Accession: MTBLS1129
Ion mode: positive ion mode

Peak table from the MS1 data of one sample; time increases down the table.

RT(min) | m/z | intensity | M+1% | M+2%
0.08 | 145.001 | 4.0e3 | - | -
0.09 | 273.955 | 1.5e4 | - | -
0.10 | 241.983 | 4.4e3 | - | -
0.11 | 232.930 | 6.7e3 | - | -
0.12 | 274.965 | 3.4e3 | - | -
0.12 | 239.966 | 4.5e3 | - | -
0.13 | 129.979 | 4.3e3 | - | -
0.13 | 216.089 | 3.5e3 | - | -
0.14 | 220.166 | 4.7e3 | - | -
0.14 | 199.188 | 3.3e3 | - | -
0.15 | 218.974 | 4.1e3 | - | -
0.15 | 137.969 | 3.2e3 | - | -
0.15 | 273.958 | 1.5e4 | - | -
0.16 | 237.074 | 4.2e3 | - | -
0.16 | 274.968 | 3.5e3 | - | -
0.16 | 231.907 | 5.3e3 | - | -
0.18 | 241.979 | 4.4e3 | - | -
0.19 | 216.086 | 3.3e3 | - | -
0.21 | 218.977 | 4.3e3 | - | -
0.22 | 146.976 | 3.2e3 | - | -
0.23 | 126.989 | 4.5e3 | - | -
0.24 | 231.907 | 5.4e3 | - | -
0.24 | 231.910 | 5.4e3 | - | -
0.25 | 232.927 | 6.2e3 | - | -
0.25 | 220.026 | 6.4e3 | - | -
0.25 | 218.974 | 4.0e3 | - | -
0.25 | 236.999 | 4.0e3 | - | -
0.25 | 279.910 | 3.6e3 | - | -
0.25 | 255.010 | 3.4e3 | - | -
0.26 | 273.955 | 1.4e4 | - | -
0.27 | 295.121 | 1.9e4 | 11 | 62
0.27 | 301.116 | 4.0e3 | - | -
0.27 | 303.114 | 3.1e3 | - | -
0.27 | 305.149 | 9.5e3 | - | -
0.27 | 259.143 | 7.4e3 | - | -
0.27 | 145.001 | 4.0e3 | - | -
0.27 | 307.145 | 3.5e3 | - | -
0.27 | 322.139 | 3.2e3 | - | -
0.28 | 265.146 | 1.4e4 | - | -
0.28 | 185.023 | 6.2e3 | - | -
0.29 | 112.111 | 2.2e4 | 7 | -
0.29 | 146.164 | 2.0e4 | 9 | -
0.30 | 215.224 | 8.8e3 | - | -
0.30 | 187.057 | 2.1e4 | 18 | 17
0.30 | 126.998 | 7.5e3 | - | -
0.30 | 168.024 | 6.1e3 | - | -
0.30 | 145.007 | 6.0e3 | - | -
0.30 | 262.010 | 5.7e3 | - | -
0.30 | 199.613 | 5.2e3 | 37 | -
0.30 | 256.954 | 4.8e3 | - | -
0.30 | 186.035 | 3.9e3 | - | -
0.30 | 302.038 | 3.5e3 | - | -
0.30 | 230.889 | 3.3e3 | - | -
0.31 | 151.035 | 2.2e4 | 17 | 13
0.31 | 239.969 | 2.0e4 | - | -
0.31 | 82.014 | 2.0e4 | - | -
0.31 | 198.941 | 1.8e4 | 16 | -
0.31 | 243.002 | 1.7e4 | - | -
0.31 | 178.121 | 1.5e4 | 20 | -
0.31 | 169.045 | 1.4e4 | - | -
0.31 | 301.039 | 1.2e4 | - | -
0.31 | 146.029 | 1.1e4 | - | -
0.31 | 244.165 | 1.1e4 | - | -
0.31 | 274.968 | 8.0e3 | - | -
0.31 | 323.094 | 7.9e3 | - | -
0.31 | 168.565 | 5.9e3 | - | -
0.31 | 341.104 | 5.1e3 | - | -
0.31 | 300.078 | 4.7e3 | - | -
0.31 | 159.560 | 4.5e3 | - | -
0.31 | 163.108 | 4.1e3 | - | -
0.31 | 73.532 | 4.0e3 | - | -
0.31 | 204.134 | 9.1e3 | - | -
0.31 | 261.157 | 7.8e3 | - | -
0.31 | 372.264 | 7.3e3 | 22 | -
0.31 | 109.075 | 6.3e3 | - | -
0.31 | 126.101 | 5.6e3 | - | -
0.32 | 84.080 | 2.3e4 | - | -
0.32 | 299.043 | 9.7e3 | - | -
0.32 | 185.114 | 5.1e3 | - | -
0.32 | 405.000 | 2.3e4 | - | -
0.32 | 443.129 | 2.0e4 | - | -
0.32 | 427.155 | 1.9e4 | - | -
0.32 | 169.095 | 1.7e4 | - | -
0.32 | 540.974 | 1.1e4 | - | -
0.32 | 420.975 | 9.9e3 | - | -
0.32 | 356.908 | 4.4e3 | - | -
0.33 | 494.981 | 2.0e4 | - | -
0.33 | 200.041 | 1.9e4 | - | -
0.33 | 456.847 | 1.0e4 | - | -
0.33 | 424.898 | 9.4e3 | - | -
0.33 | 614.982 | 8.8e3 | - | -
0.33 | 508.862 | 8.1e3 | - | -
0.33 | 698.944 | 7.7e3 | - | -
0.33 | 209.049 | 7.0e3 | - | -
0.33 | 524.841 | 6.9e3 | - | -
0.33 | 361.002 | 6.5e3 | - | -
0.33 | 556.951 | 6.2e3 | - | -
0.33 | 345.027 | 6.0e3 | - | -
0.33 | 291.014 | 5.7e3 | - | -
0.33 | 492.889 | 4.6e3 | - | -
0.33 | 322.870 | 4.5e3 | - | -
0.33 | 372.885 | 4.4e3 | - | -
0.33 | 188.175 | 4.3e3 | - | -
0.33 | 608.960 | 4.0e3 | - | -
0.33 | 471.137 | 3.2e3 | - | -
0.33 | 560.874 | 3.2e3 | - | -
0.33 | 326.889 | 2.2e4 | - | -
0.33 | 818.782 | 2.1e4 | - | -
0.33 | 430.918 | 2.0e4 | - | -
0.33 | 766.766 | 1.9e4 | - | -
0.33 | 106.950 | 1.9e4 | - | -
0.33 | 260.899 | 1.9e4 | - | -
0.33 | 371.036 | 1.9e4 | - | -
0.33 | 480.840 | 1.9e4 | - | -
0.33 | 630.792 | 1.8e4 | - | -
0.33 | 802.811 | 1.8e4 | - | -
0.33 | 698.782 | 1.7e4 | - | -
0.33 | 342.862 | 1.7e4 | - | -
0.33 | 387.009 | 1.7e4 | - | -
0.33 | 650.860 | 1.6e4 | - | -
0.33 | 362.929 | 1.6e4 | - | -
0.33 | 834.756 | 1.6e4 | - | -
0.33 | 464.866 | 1.5e4 | - | -
0.33 | 426.827 | 1.4e4 | - | -
0.33 | 718.848 | 1.4e4 | - | -
0.33 | 886.772 | 1.4e4 | - | -
0.33 | 231.988 | 1.4e4 | - | -
0.33 | 124.922 | 1.3e4 | - | -
0.33 | 902.748 | 1.2e4 | - | -
0.33 | 870.798 | 1.1e4 | - | -
0.33 | 336.845 | 1.1e4 | - | -
0.33 | 396.876 | 1.0e4 | - | -
0.33 | 496.815 | 1.0e4 | - | -
0.33 | 310.915 | 1.0e4 | - | -
0.33 | 412.851 | 9.6e3 | - | -
0.33 | 510.952 | 8.9e3 | - | -
0.33 | 355.061 | 7.4e3 | - | -
0.33 | 351.991 | 7.1e3 | - | -
0.33 | 575.000 | 6.8e3 | - | -
0.33 | 522.986 | 5.8e3 | - | -
0.33 | 684.805 | 5.8e3 | - | -
0.33 | 90.976 | 5.7e3 | - | -
0.33 | 507.014 | 5.2e3 | - | -
0.33 | 571.931 | 4.6e3 | - | -
0.33 | 555.956 | 3.9e3 | - | -
0.33 | 540.810 | 3.7e3 | - | -
0.33 | 580.941 | 3.6e3 | - | -
0.33 | 439.025 | 3.1e3 | - | -
0.34 | 197.101 | 1.1e4 | - | -
0.34 | 213.075 | 1.0e4 | - | -
0.34 | 179.090 | 7.5e3 | - | -
0.34 | 196.048 | 3.7e3 | - | -
0.34 | 201.935 | 1.9e4 | - | -
0.34 | 239.921 | 1.5e4 | - | -
0.34 | 192.998 | 9.5e3 | - | -
0.34 | 321.935 | 4.8e3 | - | -
0.35 | 185.960 | 1.2e4 | - | -
0.35 | 180.903 | 6.2e3 | - | -
0.35 | 196.876 | 5.0e3 | - | -
0.35 | 164.928 | 5.0e3 | - | -
0.35 | 157.108 | 3.7e3 | - | -
0.35 | 110.071 | 2.0e4 | - | -
0.35 | 169.058 | 1.3e4 | - | -
0.35 | 344.035 | 1.3e4 | - | -
0.35 | 304.163 | 1.2e4 | - | -
0.35 | 353.055 | 1.1e4 | - | -
0.35 | 263.015 | 1.1e4 | - | -
0.35 | 361.188 | 1.1e4 | - | -
0.35 | 301.187 | 9.5e3 | - | -
0.35 | 152.031 | 9.3e3 | - | -
0.35 | 151.047 | 9.1e3 | - | -
0.35 | 137.070 | 4.9e3 | - | -
0.35 | 451.992 | 4.7e3 | - | -
0.35 | 333.184 | 4.4e3 | - | -
0.35 | 304.998 | 4.4e3 | - | -
0.35 | 428.277 | 3.8e3 | - | -
0.35 | 346.209 | 3.5e3 | - | -
0.35 | 468.922 | 3.5e3 | - | -
0.35 | 380.706 | 3.4e3 | - | -
0.35 | 391.200 | 3.3e3 | - | -
0.35 | 155.042 | 3.1e3 | - | -
0.36 | 84.044 | 2.0e4 | - | -
0.36 | 159.075 | 1.1e4 | - | -
0.36 | 291.132 | 1.0e4 | - | -
0.36 | 102.054 | 8.1e3 | - | -
0.36 | 192.023 | 7.8e3 | - | -
0.36 | 331.199 | 5.8e3 | - | -
0.36 | 195.003 | 5.6e3 | - | -
0.36 | 417.250 | 4.7e3 | - | -
0.36 | 124.999 | 4.1e3 | - | -
0.36 | 320.977 | 3.4e3 | - | -
0.36 | 126.022 | 1.6e4 | - | -
0.36 | 382.078 | 7.5e3 | - | -
0.36 | 221.187 | 7.2e3 | - | -
0.36 | 253.007 | 6.6e3 | - | -
0.36 | 235.021 | 5.5e3 | - | -
0.36 | 306.065 | 5.0e3 | - | -
0.36 | 383.080 | 4.7e3 | - | -
0.36 | 505.242 | 4.4e3 | - | -
0.36 | 512.106 | 3.9e3 | - | -
